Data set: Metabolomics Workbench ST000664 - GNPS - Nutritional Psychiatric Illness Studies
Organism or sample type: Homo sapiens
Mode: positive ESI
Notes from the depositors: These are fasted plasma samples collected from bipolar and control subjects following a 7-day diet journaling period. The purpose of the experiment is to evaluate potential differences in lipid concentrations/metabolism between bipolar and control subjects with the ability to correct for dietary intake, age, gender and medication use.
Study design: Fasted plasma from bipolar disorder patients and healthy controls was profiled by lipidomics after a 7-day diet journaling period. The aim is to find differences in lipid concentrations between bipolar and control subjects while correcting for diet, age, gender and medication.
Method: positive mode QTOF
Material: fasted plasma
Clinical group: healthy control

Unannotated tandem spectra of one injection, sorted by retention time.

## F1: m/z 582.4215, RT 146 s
mass/charge,Abund (%)
524.370,100
184.074,13
582.424,12
506.359,9
104.108,3

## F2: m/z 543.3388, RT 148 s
mass/charge,Abund (%)
543.346,100
506.358,15
104.107,11
513.808,6
459.231,4
316.956,4
524.380,3
341.301,3
162.947,3
395.176,3
490.416,2
447.209,2
447.282,2
181.018,2
526.454,2
503.244,1
341.314,1
483.198,1

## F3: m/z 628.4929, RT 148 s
mass/charge,Abund (%)
628.494,100
546.353,79
487.276,39
465.233,22
611.473,18
568.336,11
415.258,8
104.108,5
562.320,3
547.480,3
146.984,3
295.226,3
133.086,3
177.116,2

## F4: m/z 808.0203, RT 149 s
mass/charge,Abund (%)
546.354,100
487.268,13
487.285,12
808.021,11
547.359,3

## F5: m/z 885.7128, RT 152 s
mass/charge,Abund (%)
603.464,100
321.211,54
885.718,22
339.224,6

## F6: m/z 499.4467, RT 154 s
mass/charge,Abund (%)
499.442,100
321.211,59
217.017,58
379.172,58
59.062,47
379.258,16
373.979,16
439.192,14
439.300,14
381.232,14
403.221,12
439.123,9
322.213,8
195.036,8
482.389,8
311.165,6
464.397,6
380.264,5

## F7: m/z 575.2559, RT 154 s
mass/charge,Abund (%)
515.239,100
232.985,14
557.454,7
575.263,4
250.997,3

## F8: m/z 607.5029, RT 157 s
mass/charge,Abund (%)
59.063,100
487.314,78
549.330,75
572.445,66
551.330,57
327.185,54
195.032,50
413.324,50
589.439,50
590.430,45
413.253,44
413.185,42
547.358,42
547.306,40
547.393,39
217.015,36
509.287,36
505.303,36

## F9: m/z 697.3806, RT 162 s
mass/charge,Abund (%)
637.303,100
581.242,39
59.062,9
525.177,9
638.314,5
659.283,3

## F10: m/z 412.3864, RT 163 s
mass/charge,Abund (%)
412.389,100
59.063,77
293.005,53
352.039,42
232.981,34
218.024,29
100.112,22
217.022,22
395.321,13
377.334,13
292.010,7
250.994,4
217.013,3
377.356,3
83.091,2

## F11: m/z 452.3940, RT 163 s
mass/charge,Abund (%)
435.366,100
452.392,64
239.148,39
133.087,15
399.326,12
89.062,9
285.275,7
177.115,6
151.095,3
417.331,3

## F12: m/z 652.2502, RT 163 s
mass/charge,Abund (%)
184.074,100
321.215,33
650.419,16
581.363,15
309.284,11

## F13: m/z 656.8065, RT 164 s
mass/charge,Abund (%)
639.311,100
637.304,47
583.248,42
640.313,20
581.243,18
527.185,11
582.247,10
656.810,9
584.247,7
654.330,6
526.188,6
638.309,5
525.175,4

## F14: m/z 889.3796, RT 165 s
mass/charge,Abund (%)
253.089,100
195.036,30
889.385,28
695.357,25
59.063,6

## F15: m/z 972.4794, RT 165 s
mass/charge,Abund (%)
637.304,100
654.331,23
581.240,19
972.477,14

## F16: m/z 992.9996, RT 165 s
mass/charge,Abund (%)
637.301,100
695.354,59
654.330,17
581.247,14
992.994,9

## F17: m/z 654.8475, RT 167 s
mass/charge,Abund (%)
637.304,100
581.241,54
638.308,49
582.246,20
525.180,16
337.024,5
393.086,5
526.183,4

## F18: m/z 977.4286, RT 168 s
mass/charge,Abund (%)
659.287,100
341.096,26
525.186,25
659.246,12
638.300,11
853.290,10
393.071,10
637.312,9
599.452,8
337.024,8
915.358,8
581.259,7
659.321,7
581.239,6
933.245,5
341.135,5
660.304,4
589.449,4

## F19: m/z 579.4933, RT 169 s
mass/charge,Abund (%)
579.494,100
561.480,43
561.518,17
525.471,8
543.476,7
570.914,7
385.380,6
279.233,5
59.064,5
562.409,4
385.247,4
543.491,3
133.099,3
195.033,3
449.346,3
577.451,3
519.265,3
324.343,3

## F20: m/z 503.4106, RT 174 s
mass/charge,Abund (%)
503.408,100
309.133,21
195.036,19
445.235,8
421.249,8
116.969,7
195.053,7
59.063,7
263.165,6
253.086,5
485.411,4
323.220,3
309.036,3

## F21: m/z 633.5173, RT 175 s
mass/charge,Abund (%)
633.518,100
59.063,21
353.201,6
631.489,4
299.142,2
335.182,2
616.182,2
433.141,2
573.263,1
355.214,1
433.164,1
373.233,1
195.036,1
337.219,1
377.088,1
615.404,1
353.222,1
598.486,1

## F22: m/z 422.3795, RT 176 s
mass/charge,Abund (%)
319.284,100
405.360,35
422.382,29
151.097,16
89.061,8
301.278,7
133.085,5
257.250,5
387.327,4
195.039,3

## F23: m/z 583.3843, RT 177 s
mass/charge,Abund (%)
195.035,100
371.053,61
389.064,33
583.387,32
565.085,12
415.355,12
116.967,7
151.074,4
329.007,3

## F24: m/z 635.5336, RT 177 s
mass/charge,Abund (%)
635.533,100
355.215,54
59.063,22
373.233,13
337.208,13
319.185,6
339.252,4
633.415,3
577.498,3
575.373,3
337.195,3
383.304,2
633.455,2

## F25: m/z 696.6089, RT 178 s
mass/charge,Abund (%)
636.459,100
581.545,26
100.113,26
59.063,17
355.215,15
356.222,15
281.246,7
660.449,6
597.499,6
317.266,5
635.460,5
579.543,5
658.437,4
637.298,4
337.198,4
679.507,3

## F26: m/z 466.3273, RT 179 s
mass/charge,Abund (%)
466.324,100
294.315,31
312.323,13
448.324,13
431.351,4
403.353,3
392.292,3
423.285,1
413.330,1
449.395,1
155.012,1

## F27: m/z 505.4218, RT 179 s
mass/charge,Abund (%)
469.390,100
379.300,90
371.338,89
195.041,64

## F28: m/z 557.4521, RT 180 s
mass/charge,Abund (%)
557.449,100
374.096,25
372.103,16
522.426,11
269.994,11
373.106,10
522.144,9
357.061,9
177.119,8
539.451,8
356.878,6
356.063,6
282.043,6
357.075,5
437.237,5
358.073,5
269.002,4
224.065,4

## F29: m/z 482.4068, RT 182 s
mass/charge,Abund (%)
283.174,100
419.375,51
465.382,43
133.084,27
177.112,20
89.062,16
447.384,14
283.193,13
383.318,13
429.391,11
465.415,9
195.041,6
411.357,5
100.112,4
195.126,4

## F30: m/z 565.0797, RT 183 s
mass/charge,Abund (%)
371.054,100
195.037,19
329.011,10
311.004,8
353.043,4
295.009,4
116.970,4

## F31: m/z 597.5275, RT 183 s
mass/charge,Abund (%)
562.492,100
544.477,33
281.247,26
579.503,21
317.269,20
299.257,13
580.501,11
455.133,10
561.490,10
579.432,8
526.477,7
280.233,7
264.240,6
307.264,5
580.523,5
404.359,5
263.235,4
321.279,4

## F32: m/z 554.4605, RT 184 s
mass/charge,Abund (%)
371.099,100
355.069,77
281.052,28
223.063,27
267.003,22
537.440,16
207.033,13
297.081,8
341.014,6
537.164,6
225.043,6
519.143,4
537.131,4
133.085,4
73.046,4

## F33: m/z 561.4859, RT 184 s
mass/charge,Abund (%)
561.479,100
543.470,8
293.233,5
543.395,4
307.254,4
391.358,3
83.084,3
543.455,2
463.400,2
367.123,2
59.061,1
516.408,1
111.122,1
432.226,1
311.189,1
195.035,1

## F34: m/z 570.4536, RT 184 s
mass/charge,Abund (%)
570.453,100
377.343,87
517.462,31
535.471,22
371.223,20
553.477,17
553.348,12
517.357,8
499.446,7
499.466,6
553.426,5
133.088,4
517.434,4
401.355,4
481.328,3
419.365,3
177.112,3
553.498,3

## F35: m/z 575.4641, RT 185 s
mass/charge,Abund (%)
575.467,100
433.156,46
557.456,37
377.089,8
539.438,8
335.180,8
321.026,6
271.208,6
433.333,6
515.326,5
433.201,5
389.345,5
223.049,4
521.443,4
503.404,3
461.386,3
475.389,3
279.116,2

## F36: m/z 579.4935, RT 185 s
mass/charge,Abund (%)
579.489,100
561.480,43
543.464,6
385.367,5
195.038,5
59.062,5
324.332,4
525.475,4
171.111,3
391.418,3
561.541,3
519.374,2
525.455,2
293.262,2
517.358,2
517.178,2
517.297,2
430.375,2

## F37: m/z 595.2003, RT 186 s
mass/charge,Abund (%)
560.475,100
578.481,50
559.469,29
595.201,28
542.466,22
577.476,15
59.064,14
464.372,8
401.196,8
524.451,8
414.955,7
279.234,7
392.360,6
541.459,6
450.370,5
449.363,5
406.363,5
391.353,4

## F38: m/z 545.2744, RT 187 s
mass/charge,Abund (%)
435.169,100
229.003,44
545.279,35
183.041,18
379.108,16
144.945,5
165.029,5

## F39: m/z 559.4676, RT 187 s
mass/charge,Abund (%)
559.467,100
523.452,5
523.437,4
523.351,4
541.451,3
284.038,3
365.128,3
225.057,2
232.976,2
524.456,2
133.109,2
374.091,2
499.181,2
499.207,2
499.232,2
497.354,2
475.381,1
355.285,1

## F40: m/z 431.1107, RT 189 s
mass/charge,Abund (%)
237.083,100
195.036,87
116.967,19
134.975,12
413.339,4
200.160,3

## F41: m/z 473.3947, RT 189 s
mass/charge,Abund (%)
195.034,100
279.093,74
88.077,65
237.078,22
116.968,18
311.905,6
303.002,6
455.307,6
152.988,6
232.982,6
385.163,5
214.958,5
134.975,4
420.191,4
293.010,3
70.064,3

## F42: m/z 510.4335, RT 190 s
mass/charge,Abund (%)
510.441,100
493.406,78
184.075,27
390.972,18
104.110,14
283.171,13
417.327,12
89.068,10
492.351,9
133.083,7
124.999,6
475.387,6
59.062,5
457.357,5
493.446,5
133.089,4
125.106,4
195.128,4

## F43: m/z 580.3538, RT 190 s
mass/charge,Abund (%)
195.035,100
580.348,8
116.967,6
545.451,6
562.486,6
520.321,5
545.410,3

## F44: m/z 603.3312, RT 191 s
mass/charge,Abund (%)
603.335,100
543.371,52
59.062,38
323.278,29
545.126,25
240.087,24
481.214,15
272.056,13
585.474,10
571.428,10
183.042,9
499.188,9
152.979,9
439.218,9
435.158,9
439.192,8
91.051,7
380.270,6

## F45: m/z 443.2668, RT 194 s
mass/charge,Abund (%)
323.225,100
443.267,43
309.210,41
383.247,22
341.236,11
327.221,5

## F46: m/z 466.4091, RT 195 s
mass/charge,Abund (%)
406.229,100
466.411,34
449.376,29
431.347,27
449.188,24
431.257,22
449.395,20
449.170,12
384.241,11
239.146,11
323.225,10
449.279,8
324.221,8
195.036,7
243.019,6
324.240,6
133.087,6
449.250,5

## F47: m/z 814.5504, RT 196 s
mass/charge,Abund (%)
814.558,100
184.073,14
620.496,10
796.544,9
470.250,4
199.170,2
796.514,2
796.584,2
812.012,2
754.560,1
367.285,1
797.586,1
764.266,1
175.129,1
754.457,1
734.541,1
469.059,1
714.444,1

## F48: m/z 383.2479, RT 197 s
mass/charge,Abund (%)
323.224,100
383.251,21
341.234,13

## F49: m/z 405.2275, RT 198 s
mass/charge,Abund (%)
405.229,100
323.227,17
195.032,13
370.305,8
253.252,8
345.219,7
59.063,6
116.968,5
345.300,5
370.320,4
345.241,4
327.289,4
137.128,3
95.086,3
341.249,3
323.266,2
109.098,1
387.336,1

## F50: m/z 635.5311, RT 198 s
mass/charge,Abund (%)
635.529,100
329.252,12
517.255,12
59.063,10
329.237,8
355.225,5
328.210,2
575.311,2
195.040,2
539.254,2
573.385,1
220.172,1
219.175,1
355.208,1
351.310,1
237.095,1

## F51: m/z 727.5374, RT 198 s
mass/charge,Abund (%)
667.517,100
443.268,22
309.214,14
607.497,14
323.228,12
383.251,9
727.545,8

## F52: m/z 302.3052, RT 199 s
mass/charge,Abund (%)
302.302,100
267.195,19
249.184,19
59.063,13
203.186,8
57.073,6
239.195,3
123.117,2

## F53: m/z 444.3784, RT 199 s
mass/charge,Abund (%)
444.378,100
59.063,81
324.231,40
310.212,13
384.262,12
323.229,9
342.238,7
100.114,6
309.209,3
383.250,3
328.218,3

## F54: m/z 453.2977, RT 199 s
mass/charge,Abund (%)
327.290,100
259.064,81
453.293,55
435.281,29
217.016,18
239.154,15
436.371,9
195.036,8
249.049,7
436.278,6
165.028,5
259.090,5
240.155,4

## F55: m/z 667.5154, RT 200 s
mass/charge,Abund (%)
667.517,100
323.223,43
607.503,36
309.211,25
383.250,11
607.458,9
88.076,6
341.231,5
327.231,3
219.179,3
195.034,3
341.253,2
473.355,2
649.396,2
608.524,2
572.423,2
563.252,2

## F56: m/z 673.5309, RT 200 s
mass/charge,Abund (%)
329.242,100
673.534,75
367.290,13
367.272,8
613.407,8
613.461,8
389.261,7
195.035,7
637.385,4
631.516,4

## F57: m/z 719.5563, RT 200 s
mass/charge,Abund (%)
719.552,100
659.274,63
599.236,55
525.401,51
525.374,39
195.034,22
311.202,15
677.312,15
659.310,14
195.044,12
184.064,11
657.451,11
374.901,5

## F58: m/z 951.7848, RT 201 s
mass/charge,Abund (%)
667.517,100
323.221,9
607.506,9
891.638,6
309.207,4

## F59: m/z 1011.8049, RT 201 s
mass/charge,Abund (%)
667.518,100
727.544,11
653.507,10
951.669,10
951.739,7
401.257,4
951.769,3

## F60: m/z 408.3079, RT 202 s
mass/charge,Abund (%)
250.178,100
221.175,94
408.306,59
266.173,31
362.308,30
81.020,10
220.166,10
236.162,9
149.023,9
222.182,8
178.121,8
164.104,8
192.139,8
94.028,8
206.156,7
195.124,6
294.170,6
248.162,6

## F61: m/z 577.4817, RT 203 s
mass/charge,Abund (%)
577.479,100
559.470,76
517.252,29
449.362,13
419.387,13
541.458,10
478.387,10
405.373,9
435.346,8
523.446,8
232.983,5
463.368,4
195.041,4
279.230,3
518.264,3
391.357,3
265.219,3
403.365,3

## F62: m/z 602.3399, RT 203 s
mass/charge,Abund (%)
602.346,100
217.018,36
408.307,35
250.178,30
221.175,26
362.301,10
266.171,8
482.222,8
481.206,5
600.426,4
81.021,4
220.159,3
166.022,3
206.150,3
384.207,3
222.180,3
150.089,2
249.168,2

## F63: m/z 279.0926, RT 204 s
mass/charge,Abund (%)
279.091,100
98.976,75
158.997,42
201.046,40
159.033,34
149.024,32
219.054,15
177.007,5
205.087,4
219.018,4
173.053,4
219.093,3
177.042,3
116.986,3

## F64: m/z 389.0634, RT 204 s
mass/charge,Abund (%)
195.036,100
116.968,28
371.054,19
134.979,4

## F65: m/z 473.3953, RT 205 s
mass/charge,Abund (%)
473.395,100
195.035,67
88.077,51
413.257,34
279.098,29
116.970,21
237.087,20
279.085,15
279.112,8
134.979,7

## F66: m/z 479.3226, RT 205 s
mass/charge,Abund (%)
479.324,100
59.064,45
314.986,19
461.380,16
195.037,11
461.356,7
443.349,7
314.970,6
140.069,5
473.308,5
415.374,4
315.002,4
176.073,3

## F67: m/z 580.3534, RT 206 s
mass/charge,Abund (%)
195.036,100
580.353,28
562.491,9
100.113,8
116.966,8
562.466,4
134.977,4
545.433,3

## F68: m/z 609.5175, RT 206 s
mass/charge,Abund (%)
609.525,100
415.217,23
574.439,21
574.489,20
280.238,16
549.287,15
59.064,15
592.452,15
592.505,14
574.464,11
279.234,9
184.073,7
549.395,6
217.034,5
549.364,5
420.367,4
607.548,3
558.444,3

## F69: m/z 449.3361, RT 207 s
mass/charge,Abund (%)
59.063,100
254.998,69
372.971,20
195.036,19
212.958,15
305.259,14
386.908,12
367.278,12
116.966,12
255.099,10
238.949,10
431.026,9
188.130,8
318.284,7
266.975,7
100.113,4
372.098,4
326.919,4

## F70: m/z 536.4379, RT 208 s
mass/charge,Abund (%)
536.441,100
478.389,54
281.051,27
503.111,20
460.374,14
439.348,11
478.364,9
100.111,7
478.417,7
59.066,6
519.320,6
519.122,6
460.400,4
195.040,4
299.080,4
460.354,4
299.057,4
441.124,4

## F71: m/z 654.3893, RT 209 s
mass/charge,Abund (%)
637.339,100
581.276,15
353.188,6
525.216,4

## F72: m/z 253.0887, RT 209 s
mass/charge,Abund (%)
195.036,100
116.968,72
59.063,40
253.091,12
134.979,7
152.989,4
88.938,3

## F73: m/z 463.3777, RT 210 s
mass/charge,Abund (%)
463.374,100
445.366,57
177.090,21
427.357,19
445.392,18
403.371,14
195.032,13
399.366,12
59.063,8
137.057,7
193.088,6
342.012,6
341.021,6
249.192,5
427.327,5
385.356,5
381.294,5
95.083,5

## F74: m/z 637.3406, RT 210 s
mass/charge,Abund (%)
637.338,100
581.273,23
353.188,10
525.220,8
297.123,4
469.137,4
165.031,3
525.180,2
353.220,2
581.228,2
602.085,2
517.343,2
581.309,1
619.389,1
59.063,1
241.056,1
601.407,1
221.137,1
